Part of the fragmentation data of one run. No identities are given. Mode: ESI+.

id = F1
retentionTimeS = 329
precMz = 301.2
84.2 0.42
100.1 0.20
102.2 0.64
112.1 0.07
137.2 0.04
154.1 0.08
201.2 1.00
202.2 0.10

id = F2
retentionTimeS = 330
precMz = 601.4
84.2 0.44
100.1 0.16
102.2 0.38
112.1 0.06
138.2 0.06
154.1 0.13
165.2 0.18
168.2 0.07
183.2 0.21
201.2 1.00
283.2 0.14
401.3 0.14
601.4 0.89

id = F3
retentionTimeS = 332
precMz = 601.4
84.2 0.35
100.1 0.19
102.2 0.34
138.2 0.08
154.1 0.15
165.2 0.17
181.1 0.09
183.2 0.20
201.2 1.00
283.2 0.17
399.2 0.08
401.3 0.22
599.3 0.07
601.4 0.82

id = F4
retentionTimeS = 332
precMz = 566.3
70.2 0.34
86.2 0.08
112.2 0.40
115.2 0.30
136.1 0.77
144.1 0.60
178.1 0.69
206.1 0.09
300.2 0.36
362.2 0.05
522.3 0.95
566.3 1.00

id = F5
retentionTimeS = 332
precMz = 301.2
84.2 0.51
102.2 0.62
138.2 0.04
154.1 0.09
184.1 0.10
201.2 1.00
283.2 0.12

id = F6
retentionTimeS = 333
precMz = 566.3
70.2 0.42
112.2 0.50
115.2 0.36
136.1 0.87
144.1 0.90
178.1 0.85
206.1 0.13
300.2 0.44
303.2 0.05
334.2 0.05
522.3 0.81
566.3 1.00

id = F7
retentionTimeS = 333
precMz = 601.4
70.2 0.05
84.2 0.40
100.1 0.16
102.2 0.32
129.2 0.04
138.2 0.06
165.2 0.15
183.2 0.19
201.2 0.92
283.2 0.13
401.3 0.16
601.4 1.00

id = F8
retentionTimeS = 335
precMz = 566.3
70.2 0.40
112.2 0.51
115.2 0.43
136.1 0.89
144.1 0.94
157.2 0.08
178.1 0.87
206.1 0.16
300.2 0.44
303.2 0.07
320.2 0.07
362.2 0.06
522.3 0.84
566.3 1.00

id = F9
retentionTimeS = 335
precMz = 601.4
84.2 0.34
100.1 0.12
102.2 0.35
129.2 0.05
138.2 0.07
154.1 0.13
183.2 0.18
201.2 0.87
283.2 0.12
601.4 1.00

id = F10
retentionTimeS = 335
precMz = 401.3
84.2 0.40
102.2 0.62
112.1 0.08
137.2 0.06
165.2 0.10
168.2 0.06
201.2 1.00
301.2 0.42
401.3 0.44

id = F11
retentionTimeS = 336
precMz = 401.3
84.2 0.36
102.2 0.69
112.1 0.06
137.2 0.05
165.2 0.10
168.2 0.07
183.2 0.07
184.1 0.10
201.2 1.00
267.1 0.05
301.2 0.38
401.3 0.46

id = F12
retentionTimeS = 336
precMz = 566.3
70.2 0.24
112.2 0.33
115.2 0.27
136.1 0.73
144.1 0.67
161.2 0.08
178.1 0.66
206.1 0.10
257.2 0.07
300.2 0.31
303.2 0.06
320.2 0.05
522.3 0.92
566.3 1.00

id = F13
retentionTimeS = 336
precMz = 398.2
84.2 0.04
102.2 0.08
182.1 1.00
201.2 0.10
248.1 0.19
266.1 0.82
301.2 0.03
398.2 0.51

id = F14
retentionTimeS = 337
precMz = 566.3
70.2 0.37
112.2 0.44
115.2 0.37
136.1 0.90
144.1 0.91
178.1 0.82
206.1 0.14
257.2 0.10
300.2 0.42
303.2 0.08
320.2 0.06
362.2 0.06
522.3 0.84
566.3 1.00

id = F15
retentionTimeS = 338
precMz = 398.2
102.2 0.04
182.1 1.00
194.1 0.06
248.1 0.25
266.1 0.75
398.2 0.55

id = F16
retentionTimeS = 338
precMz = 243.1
103.1 0.03
145.1 0.09
172.1 0.40
198.1 0.42
216.1 0.10
243.1 1.00

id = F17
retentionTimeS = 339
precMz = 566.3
70.2 0.37
112.2 0.41
115.2 0.41
136.1 0.88
144.1 0.89
178.1 0.89
206.1 0.14
258.2 0.09
300.2 0.43
303.2 0.06
320.2 0.06
362.2 0.06
522.3 0.84
566.3 1.00

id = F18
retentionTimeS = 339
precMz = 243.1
103.1 0.04
145.1 0.11
172.1 0.45
198.1 0.48
216.1 0.13
243.1 1.00

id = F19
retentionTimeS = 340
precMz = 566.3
70.2 0.37
112.2 0.46
115.2 0.39
136.1 0.84
144.1 0.87
157.2 0.08
161.2 0.06
178.1 0.86
206.1 0.15
258.2 0.11
300.2 0.43
303.2 0.07
522.3 0.86
566.3 1.00

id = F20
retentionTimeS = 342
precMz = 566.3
70.2 0.33
112.2 0.41
115.2 0.35
136.1 0.81
144.1 0.80
157.2 0.07
161.2 0.06
178.1 0.79
206.1 0.11
257.2 0.09
258.2 0.10
300.2 0.41
522.3 0.91
566.3 1.00

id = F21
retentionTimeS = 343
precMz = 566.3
70.2 0.21
112.2 0.27
115.2 0.23
136.1 0.53
144.1 0.53
178.1 0.55
206.1 0.09
257.2 0.06
258.2 0.07
300.2 0.33
301.2 0.06
522.3 0.90
523.3 0.26
566.3 1.00

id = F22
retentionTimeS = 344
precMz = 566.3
70.2 0.22
112.2 0.28
115.2 0.24
136.1 0.53
144.1 0.53
178.1 0.54
206.1 0.09
257.2 0.06
258.2 0.07
300.2 0.33
301.2 0.06
522.3 0.91
523.3 0.27
566.3 1.00

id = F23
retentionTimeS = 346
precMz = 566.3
70.2 0.34
112.2 0.40
115.2 0.35
136.1 0.79
140.1 0.07
144.1 0.81
157.2 0.08
161.2 0.07
178.1 0.78
206.1 0.14
257.2 0.09
300.2 0.43
522.3 0.90
566.3 1.00

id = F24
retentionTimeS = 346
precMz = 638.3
70.2 0.04
86.2 0.04
123.1 0.05
223.1 0.13
406.2 0.15
423.2 0.33
506.3 0.17
523.2 0.21
606.3 0.32
638.3 1.00

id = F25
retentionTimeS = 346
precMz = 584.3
84.2 0.15
102.2 0.06
136.1 0.05
166.1 1.00
184.1 0.15
283.2 0.25
501.3 0.51
584.3 0.14

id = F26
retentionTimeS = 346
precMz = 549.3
70.2 0.10
95.1 0.05
112.2 0.11
115.2 0.23
138.1 0.09
188.1 0.18
235.1 0.08
243.2 0.20
295.2 0.17
363.2 0.15
549.3 1.00

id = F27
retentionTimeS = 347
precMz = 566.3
70.2 0.41
112.2 0.45
115.2 0.42
136.1 0.97
144.1 0.96
157.2 0.09
178.1 0.88
206.1 0.15
258.2 0.11
300.2 0.45
303.2 0.07
320.2 0.07
522.3 0.96
566.3 1.00

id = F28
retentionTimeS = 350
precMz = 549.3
70.2 0.10
112.2 0.12
115.2 0.19
188.1 0.20
205.1 0.05
243.2 0.21
363.2 0.17
549.3 1.00

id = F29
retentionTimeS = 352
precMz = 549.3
70.2 0.09
86.2 0.06
112.2 0.12
115.2 0.25
121.1 0.11
138.1 0.07
175.2 0.19
215.1 0.04
243.2 0.16
295.2 0.12
344.2 0.12
363.2 0.14
549.3 1.00

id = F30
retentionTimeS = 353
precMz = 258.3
67.2 0.02
81.2 0.09
83.2 0.02
86.2 0.02
95.2 0.13
109.2 0.05
182.2 0.08
222.3 0.12
240.3 0.09
256.3 0.14
258.3 1.00

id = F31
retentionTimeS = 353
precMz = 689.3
86.2 0.04
292.2 0.07
389.2 0.28
417.2 1.00
445.2 0.19
530.3 0.07
558.3 0.57
689.3 0.11

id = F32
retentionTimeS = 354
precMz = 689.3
86.2 0.05
292.2 0.08
389.2 0.26
417.2 1.00
445.2 0.17
530.3 0.07
558.3 0.40
689.3 0.07

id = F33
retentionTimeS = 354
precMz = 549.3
70.2 0.07
95.1 0.05
112.2 0.14
115.2 0.25
138.1 0.08
175.2 0.18
243.2 0.19
344.2 0.09
363.2 0.17
549.3 1.00

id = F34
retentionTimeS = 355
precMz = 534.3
113.2 0.03
127.1 1.00
143.1 0.05
145.1 0.12
159.1 0.03
184.1 0.37
185.1 0.47
199.2 0.03
227.2 0.03
273.2 0.04
488.3 0.06
490.3 0.80
534.3 0.40

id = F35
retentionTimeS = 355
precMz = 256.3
81.2 0.08
95.2 0.11
126.1 0.05
165.1 0.10
198.2 0.17
238.3 0.10
256.3 1.00

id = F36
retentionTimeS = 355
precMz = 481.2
70.2 0.14
112.2 0.19
115.2 0.12
121.1 0.13
130.2 0.05
144.1 0.09
175.2 0.40
188.1 0.14
295.2 0.16
436.3 0.13
481.2 1.00

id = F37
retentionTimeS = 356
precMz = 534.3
113.2 0.03
127.1 1.00
143.1 0.03
145.1 0.11
184.1 0.38
185.1 0.49
255.2 0.03
488.3 0.06
490.3 0.65
534.3 0.36

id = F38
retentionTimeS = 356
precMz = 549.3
70.2 0.10
86.2 0.05
112.2 0.13
115.2 0.22
121.1 0.12
138.1 0.07
188.1 0.19
205.1 0.04
243.2 0.19
295.2 0.12
344.2 0.09
363.2 0.15
549.3 1.00

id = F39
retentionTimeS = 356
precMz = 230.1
69.2 0.05
100.1 0.12
127.1 1.00
186.2 0.76
230.1 0.45

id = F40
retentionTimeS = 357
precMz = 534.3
127.1 1.00
143.1 0.04
145.1 0.07
184.1 0.34
185.1 0.51
187.1 0.03
488.3 0.21
490.3 0.40
532.2 0.07
534.3 0.20

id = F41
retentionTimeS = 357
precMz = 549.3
70.2 0.08
86.2 0.04
112.2 0.15
115.2 0.23
188.1 0.18
235.1 0.07
243.2 0.20
295.2 0.13
344.2 0.11
363.2 0.17
429.3 0.08
549.3 1.00

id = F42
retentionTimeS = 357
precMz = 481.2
70.2 0.09
84.2 0.11
105.1 0.14
112.2 0.19
115.2 0.09
121.1 0.15
138.1 0.08
159.1 0.11
175.2 0.33
188.1 0.17
293.2 0.15
295.2 0.15
479.2 0.37
481.2 1.00

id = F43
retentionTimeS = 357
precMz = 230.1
68.2 0.05
127.1 1.00
186.2 0.62
230.1 0.43

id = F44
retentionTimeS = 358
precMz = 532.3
113.2 0.03
127.1 1.00
143.1 0.05
184.1 0.35
185.1 0.51
271.2 0.05
488.3 0.48
532.3 0.18

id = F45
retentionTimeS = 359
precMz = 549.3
70.2 0.08
112.2 0.15
115.2 0.22
121.1 0.11
138.1 0.08
188.1 0.18
205.1 0.04
235.1 0.07
243.2 0.21
295.2 0.14
344.2 0.10
363.2 0.16
429.3 0.06
549.3 1.00

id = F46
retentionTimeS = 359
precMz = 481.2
70.2 0.14
105.1 0.08
112.2 0.21
115.2 0.12
121.1 0.15
138.1 0.08
175.2 0.35
188.1 0.17
230.2 0.05
295.2 0.20
344.2 0.06
377.2 0.10
479.2 0.25
481.2 1.00

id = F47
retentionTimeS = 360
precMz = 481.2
70.2 0.14
112.2 0.26
115.2 0.14
121.1 0.21
138.1 0.10
158.1 0.12
175.2 0.51
188.1 0.20
295.2 0.26
344.2 0.08
377.2 0.12
436.3 0.14
479.2 0.07
481.2 1.00

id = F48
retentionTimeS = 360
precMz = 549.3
70.2 0.10
115.2 0.18
121.1 0.13
138.1 0.05
188.1 0.18
205.1 0.04
243.2 0.19
260.1 0.04
295.2 0.12
344.2 0.11
363.2 0.12
549.3 1.00

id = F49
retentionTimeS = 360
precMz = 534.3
100.1 0.04
127.1 1.00
143.1 0.04
145.1 0.09
184.1 0.38
185.1 0.53
199.2 0.03
488.3 0.21
490.3 0.63
532.3 0.06
534.3 0.35

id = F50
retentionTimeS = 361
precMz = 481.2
70.2 0.14
112.2 0.25
115.2 0.15
121.1 0.21
138.1 0.10
158.1 0.11
175.2 0.47
188.1 0.15
215.1 0.05
277.2 0.05
295.2 0.21
344.2 0.08
361.2 0.07
481.2 1.00

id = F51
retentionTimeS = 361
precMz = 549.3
70.2 0.06
112.2 0.14
115.2 0.23
138.1 0.07
188.1 0.17
205.1 0.04
243.2 0.19
295.2 0.13
344.2 0.10
363.2 0.14
549.3 1.00

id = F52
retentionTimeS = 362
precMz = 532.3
113.2 0.04
127.1 1.00
157.1 0.03
184.1 0.38
185.1 0.53
271.2 0.05
488.3 0.70
490.3 0.24
532.3 0.23

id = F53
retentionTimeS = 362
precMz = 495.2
84.2 0.30
109.2 0.11
126.2 0.33
129.2 0.12
138.1 0.20
189.2 0.89
229.1 0.05
309.2 0.28
495.2 1.00

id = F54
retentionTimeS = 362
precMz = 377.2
84.2 0.12
121.1 0.20
126.2 0.04
144.2 0.19
189.2 0.40
212.2 0.05
377.2 1.00

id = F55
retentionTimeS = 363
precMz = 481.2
70.2 0.11
95.1 0.04
112.2 0.22
115.2 0.12
121.1 0.18
138.1 0.09
158.1 0.08
175.2 0.39
188.1 0.15
277.2 0.05
295.2 0.21
344.2 0.08
361.2 0.07
481.2 1.00

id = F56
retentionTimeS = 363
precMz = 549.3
70.2 0.08
112.2 0.16
115.2 0.21
121.1 0.11
138.1 0.06
188.1 0.17
205.1 0.06
235.1 0.08
243.2 0.19
295.2 0.14
344.2 0.12
363.2 0.16
429.3 0.06
549.3 1.00

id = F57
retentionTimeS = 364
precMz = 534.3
127.1 1.00
143.1 0.05
145.1 0.07
184.1 0.40
185.1 0.54
199.2 0.04
488.3 0.10
490.3 0.67
534.3 0.38

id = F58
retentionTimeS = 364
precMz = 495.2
84.2 0.19
126.2 0.20
138.1 0.10
188.1 0.14
189.2 0.51
229.1 0.04
309.2 0.21
495.2 1.00

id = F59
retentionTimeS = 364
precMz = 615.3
70.2 0.07
84.2 0.13
100.1 0.23
112.1 0.10
129.2 0.05
215.1 1.00
415.2 0.36
615.3 0.27

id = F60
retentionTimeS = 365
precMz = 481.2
70.2 0.17
112.2 0.28
115.2 0.13
121.1 0.27
138.1 0.12
158.1 0.11
175.2 0.53
188.1 0.20
235.1 0.06
277.2 0.05
295.2 0.22
344.2 0.09
361.2 0.08
481.2 1.00

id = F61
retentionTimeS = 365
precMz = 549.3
70.2 0.07
112.2 0.11
115.2 0.21
121.1 0.11
138.1 0.05
188.1 0.16
205.1 0.05
243.2 0.21
260.1 0.03
295.2 0.14
344.2 0.12
363.2 0.13
429.3 0.06
549.3 1.00

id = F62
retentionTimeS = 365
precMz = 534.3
86.2 0.04
113.2 0.04
127.1 1.00
143.1 0.04
145.1 0.09
184.1 0.39
185.1 0.49
488.3 0.11
490.3 0.66
534.3 0.38

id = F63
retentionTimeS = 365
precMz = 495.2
84.2 0.18
109.2 0.08
126.2 0.20
129.2 0.06
138.1 0.11
188.1 0.11
189.2 0.48
309.2 0.18
375.2 0.06
495.2 1.00

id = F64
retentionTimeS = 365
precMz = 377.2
84.2 0.10
121.1 0.22
126.2 0.05
144.2 0.16
189.2 0.39
212.2 0.05
257.2 0.19
377.2 1.00

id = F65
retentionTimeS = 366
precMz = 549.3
70.2 0.10
112.2 0.14
115.2 0.31
121.1 0.10
138.1 0.08
188.1 0.22
205.1 0.04
235.1 0.09
243.2 0.24
295.2 0.17
344.2 0.11
363.2 0.17
429.3 0.07
549.3 1.00

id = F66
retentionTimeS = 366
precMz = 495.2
84.2 0.15
109.2 0.09
126.2 0.22
129.2 0.06
138.1 0.11
189.2 0.48
229.1 0.04
291.2 0.02
309.2 0.18
375.2 0.09
495.2 1.00

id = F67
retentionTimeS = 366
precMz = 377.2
84.2 0.13
86.2 0.04
121.1 0.24
130.2 0.15
144.2 0.20
172.2 0.18
189.2 0.40
212.2 0.06
257.2 0.21
377.2 1.00

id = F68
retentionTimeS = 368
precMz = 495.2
70.2 0.04
84.2 0.21
109.2 0.07
126.2 0.23
129.2 0.06
138.1 0.13
159.1 0.09
188.1 0.15
189.2 0.62
229.1 0.03
291.2 0.03
309.2 0.22
375.2 0.11
495.2 1.00

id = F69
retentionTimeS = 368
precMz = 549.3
70.2 0.07
112.2 0.12
115.2 0.21
121.1 0.09
138.1 0.07
175.2 0.16
188.1 0.19
235.1 0.07
243.2 0.18
295.2 0.14
344.2 0.11
363.2 0.15
429.3 0.06
549.3 1.00

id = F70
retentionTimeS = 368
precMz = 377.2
69.2 0.02
84.2 0.09
121.1 0.19
126.2 0.05
128.2 0.02
130.2 0.14
144.2 0.17
172.2 0.13
189.2 0.34
212.2 0.05
257.2 0.18
377.2 1.00

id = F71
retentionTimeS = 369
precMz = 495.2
84.2 0.20
109.2 0.08
121.1 0.14
126.2 0.27
129.2 0.08
138.1 0.13
144.2 0.10
159.1 0.06
172.2 0.10
188.1 0.15
189.2 0.65
309.2 0.25
375.2 0.10
495.2 1.00

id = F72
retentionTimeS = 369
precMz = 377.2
84.2 0.12
121.1 0.22
126.2 0.05
128.2 0.04
130.2 0.14
144.2 0.18
147.2 0.05
172.2 0.14
189.2 0.39
212.2 0.06
257.2 0.21
377.2 1.00

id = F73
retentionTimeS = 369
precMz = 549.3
70.2 0.06
112.2 0.13
115.2 0.24
121.1 0.12
138.1 0.07
175.2 0.21
188.1 0.18
205.1 0.04
235.1 0.08
243.2 0.21
295.2 0.15
344.2 0.13
363.2 0.16
549.3 1.00

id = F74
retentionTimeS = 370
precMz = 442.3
84.1 0.25
92.1 0.15
107.2 0.05
147.1 0.09
194.2 0.59
222.2 0.70
246.2 0.30
264.2 0.57
410.3 0.33
424.3 0.18
442.3 1.00

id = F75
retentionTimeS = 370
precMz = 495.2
84.2 0.20
109.2 0.11
121.1 0.13
126.2 0.26
129.2 0.09
138.1 0.14
144.2 0.11
159.1 0.07
188.1 0.15
189.2 0.65
229.1 0.06
309.2 0.24
375.2 0.11
495.2 1.00

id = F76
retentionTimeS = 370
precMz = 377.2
84.2 0.11
86.2 0.03
121.1 0.20
126.2 0.05
130.2 0.15
144.2 0.20
172.2 0.13
189.2 0.36
212.2 0.06
220.1 0.03
257.2 0.21
377.2 1.00

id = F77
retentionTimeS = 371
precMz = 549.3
70.2 0.09
112.2 0.13
115.2 0.20
121.1 0.14
138.1 0.07
158.1 0.07
188.1 0.16
205.1 0.06
235.1 0.08
243.2 0.20
295.2 0.14
344.2 0.11
363.2 0.17
549.3 1.00

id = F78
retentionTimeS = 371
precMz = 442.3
84.1 0.27
92.1 0.16
135.2 0.05
147.1 0.12
176.2 0.06
179.1 0.37
194.2 0.64
204.2 0.13
222.2 0.55
236.2 0.27
246.2 0.36
264.2 0.61
410.3 0.29
442.3 1.00

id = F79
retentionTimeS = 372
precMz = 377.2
84.2 0.14
86.2 0.04
121.1 0.23
126.2 0.06
128.2 0.03
130.2 0.19
144.2 0.22
147.2 0.07
172.2 0.19
189.2 0.46
212.2 0.07
229.1 0.03
257.2 0.24
377.2 1.00

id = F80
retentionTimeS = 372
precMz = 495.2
84.2 0.14
109.2 0.07
126.2 0.22
129.2 0.05
138.1 0.11
188.1 0.13
189.2 0.52
229.1 0.03
309.2 0.18
341.2 0.02
375.2 0.08
495.2 1.00

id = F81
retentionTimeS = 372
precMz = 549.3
70.2 0.06
112.2 0.11
115.2 0.20
121.1 0.10
138.1 0.06
158.1 0.06
175.2 0.14
188.1 0.15
243.2 0.18
295.2 0.12
344.2 0.09
361.2 0.06
363.2 0.15
549.3 1.00

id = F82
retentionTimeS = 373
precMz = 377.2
84.2 0.10
86.2 0.03
121.1 0.19
126.2 0.05
130.2 0.14
144.2 0.18
145.2 0.03
147.2 0.05
172.2 0.14
189.2 0.38
190.2 0.03
212.2 0.06
257.2 0.20
377.2 1.00

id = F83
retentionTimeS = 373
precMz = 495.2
84.2 0.16
109.2 0.05
126.2 0.24
129.2 0.06
138.1 0.10
188.1 0.14
189.2 0.52
229.1 0.04
246.2 0.02
291.2 0.04
309.2 0.19
375.2 0.10
495.2 1.00

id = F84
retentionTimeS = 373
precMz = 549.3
70.2 0.07
112.2 0.12
115.2 0.22
121.1 0.10
138.1 0.06
159.1 0.05
175.2 0.14
243.2 0.20
295.2 0.13
344.2 0.11
361.2 0.06
363.2 0.13
429.3 0.06
549.3 1.00

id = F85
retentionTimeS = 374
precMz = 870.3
156.1 0.43
186.2 0.04
238.2 0.04
282.1 0.22
290.1 0.41
318.1 0.28
353.1 0.17
870.3 1.00

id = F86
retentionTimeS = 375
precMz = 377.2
84.2 0.11
86.2 0.03
121.1 0.18
126.2 0.05
128.2 0.03
130.2 0.14
144.2 0.17
147.2 0.05
172.2 0.15
189.2 0.36
190.2 0.03
212.2 0.06
257.2 0.21
377.2 1.00

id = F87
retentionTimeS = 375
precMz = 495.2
84.2 0.17
109.2 0.09
126.2 0.25
129.2 0.07
138.1 0.12
159.1 0.06
188.1 0.14
189.2 0.53
229.1 0.05
291.2 0.03
309.2 0.22
375.2 0.09
495.2 1.00

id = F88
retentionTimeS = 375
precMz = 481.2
70.2 0.11
112.2 0.19
115.2 0.10
121.1 0.16
138.1 0.07
158.1 0.09
175.2 0.37
188.1 0.14
215.1 0.04
235.1 0.04
295.2 0.17
344.2 0.07
361.2 0.06
481.2 1.00

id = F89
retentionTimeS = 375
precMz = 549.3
70.2 0.07
112.2 0.13
115.2 0.23
121.1 0.10
138.1 0.06
175.2 0.16
188.1 0.16
235.1 0.08
243.2 0.18
295.2 0.14
344.2 0.10
363.2 0.14
429.3 0.06
549.3 1.00

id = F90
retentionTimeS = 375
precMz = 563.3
84.2 0.14
129.2 0.24
159.1 0.10
189.2 0.22
243.2 0.05
257.2 0.24
309.2 0.14
377.2 0.16
443.3 0.09
563.3 1.00

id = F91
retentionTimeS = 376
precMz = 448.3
127.1 1.00
163.2 0.05
186.2 0.14
404.3 0.43
448.3 0.65

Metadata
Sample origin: Streptomyces sp.
Sample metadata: time: 12 days; medium: R5A; material: culture supernatant and cell pellet extract; method: positive mode LC-MS/MS; strain: SCSIO 001680 (strain 63)
Data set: Streptomyces sp. SCSIO 001680 associated with nudibranch
MassIVE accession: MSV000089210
